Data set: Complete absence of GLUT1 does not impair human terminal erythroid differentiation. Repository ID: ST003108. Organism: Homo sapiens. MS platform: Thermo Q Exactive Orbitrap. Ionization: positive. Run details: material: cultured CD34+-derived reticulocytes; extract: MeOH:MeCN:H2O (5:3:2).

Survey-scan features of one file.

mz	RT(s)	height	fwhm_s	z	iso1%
313.3206	119	3.3e5	2	1	21
228.2682	119	4.5e6	2	1	16
136.0214	119	3.8e5	2	1	8
372.3100	119	3.8e5	2	-	-
316.3204	119	3.0e5	3	1	22
258.2786	120	2.4e6	2	1	17
304.2992	120	2.3e6	2	1	22
228.1955	120	2.3e6	2	1	15
250.1772	120	8.5e5	2	1	14
242.2836	120	7.0e6	2	1	17
378.2395	120	8.9e5	3	-	-
398.3256	120	3.3e5	2	1	23
223.0631	120	1.2e7	2	1	2
224.0624	120	1.5e6	2	1	9
616.1753	120	7.6e5	3	1	38
703.5732	120	7.3e5	12	-	-
213.1457	120	6.3e5	2	1	10
191.1638	120	4.4e5	2	-	-
248.0584	120	3.8e5	2	-	-
299.3050	120	3.7e5	2	-	-
386.3255	120	3.0e5	2	1	24
424.3410	121	1.4e6	2	1	29
300.2890	121	1.2e6	2	1	21
327.3362	121	4.9e5	2	1	23
328.2110	121	3.2e5	2	1	18
281.2944	122	1.9e6	2	1	19
353.2289	122	1.1e6	2	1	19
277.1792	122	3.7e5	2	1	19
331.2470	122	3.2e5	2	1	24
295.2260	122	3.0e5	2	-	-
341.1950	122	6.6e6	2	1	20
285.1324	122	4.4e6	2	1	15
419.2393	122	3.9e6	2	1	24
267.1220	122	3.5e6	2	1	15
414.2840	122	3.4e6	2	1	24
397.2575	122	2.9e6	2	1	26
323.1845	122	1.0e6	2	1	18
435.2133	122	3.7e5	2	1	23
379.2465	122	3.0e5	2	-	-
704.5766	122	3.0e5	11	1	31
107.0494	122	2.9e5	2	-	-
760.5828	122	1.3e6	13	1	45
225.1481	122	1.0e6	2	1	14
259.1687	122	3.9e5	2	1	15
184.0731	122	2.9e5	15	1	6
400.3412	123	4.2e6	2	1	26
311.1845	123	2.6e6	2	1	19
333.1664	123	6.2e5	2	1	20
402.3574	123	6.0e5	2	1	25
332.3304	123	1.5e6	2	1	25
371.3260	123	1.0e6	2	1	23
158.1537	124	1.7e6	2	1	10
426.3567	124	1.5e6	2	1	28
256.2993	124	3.1e5	3	1	18
211.1689	124	7.0e5	2	1	13
286.3097	124	4.0e5	4	1	21
355.0692	124	3.4e5	2	1	27
295.1898	124	2.9e5	2	1	19
414.3568	125	5.1e5	2	1	23
326.3774	125	1.9e6	2	1	24
440.4089	126	3.3e5	2	1	26
107.0494	127	6.8e5	2	1	8
810.5982	127	3.9e5	9	1	50
782.5646	127	1.7e6	2	1	48
780.5496	127	1.4e6	2	1	47
309.3257	127	6.6e5	3	1	22
806.5651	127	4.3e5	2	1	52
808.5804	127	3.4e5	2	1	45
756.5496	127	3.1e5	2	1	42
832.5807	127	3.0e5	2	1	50
297.0818	128	2.3e6	2	-	-
223.0633	128	2.2e6	2	1	3
281.0505	128	5.1e5	2	-	-
298.0811	128	4.2e5	2	-	-
299.0785	128	3.1e5	2	-	-
224.0628	128	2.9e5	2	-	-
428.3727	128	2.2e6	3	1	27
376.3050	128	3.5e5	2	1	21
270.3149	129	5.9e5	4	1	20
360.3617	129	4.8e5	4	1	27
430.3890	129	3.0e5	3	1	29
515.3568	132	1.0e7	3	1	31
537.3387	132	5.7e6	4	1	32
560.4145	132	1.4e6	3	1	33
413.2525	132	9.7e5	3	1	23
553.3125	132	8.3e5	4	1	31
532.3834	132	3.1e5	3	1	33
243.1352	133	3.5e5	2	1	14
85.0403	133	4.4e5	1	-	-
81.0454	133	3.2e5	2	-	-
395.3625	134	4.6e5	2	1	26
267.1714	134	3.2e5	2	1	11
404.3363	134	4.3e5	2	1	22
448.3624	134	3.4e5	3	1	27
297.0818	135	2.5e6	2	-	-
389.1110	135	2.4e6	2	1	29
223.0633	135	2.3e6	2	1	3
371.1006	135	2.2e6	2	1	29
411.0929	135	1.1e6	2	1	31
149.0447	135	1.1e6	2	-	-
